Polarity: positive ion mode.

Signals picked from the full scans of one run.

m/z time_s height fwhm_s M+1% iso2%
541.447 1065 1.1e2 4 - -
273.172 1065 1.1e2 4 - -
451.402 1065 1.1e2 5 - -
540.550 1065 9.5e1 11 - -
423.361 1065 9.4e1 4 - -
429.324 1065 9.0e1 3 - -
685.582 1065 8.1e1 3 - -
502.430 1065 8.1e1 7 - -
654.576 1065 7.7e1 3 - -
740.653 1065 7.3e1 6 - -
422.369 1065 6.9e1 8 - -
498.499 1065 6.9e1 18 - -
582.492 1065 6.2e1 3 - -
430.334 1065 4.1e1 4 - -
773.261 1065 3.2e1 3 - -
424.368 1066 1.2e2 12 - -
630.585 1066 1.1e2 4 - -
597.506 1066 1.1e2 3 - -
539.532 1066 1.0e2 7 - -
449.382 1066 9.9e1 15 - -
411.363 1066 9.3e1 34 - -
682.603 1066 8.1e1 5 - -
435.366 1066 8.0e1 6 - -
514.438 1066 7.9e1 6 - -
610.193 1066 7.7e1 28 - -
380.333 1066 7.5e1 5 - -
652.674 1066 7.2e1 4 - -
547.379 1066 5.6e1 5 - -
484.486 1066 5.2e1 3 - -
569.586 1066 4.7e1 4 - -
352.305 1066 4.2e1 5 - -
774.263 1066 3.7e1 3 - -
509.477 1067 1.2e2 4 - -
612.542 1067 1.1e2 3 - -
447.362 1067 1.1e2 10 - -
461.385 1067 1.1e2 5 - -
501.408 1067 1.0e2 5 - -
633.585 1067 1.0e2 2 - -
558.496 1067 1.0e2 7 - -
437.382 1067 9.5e1 6 - -
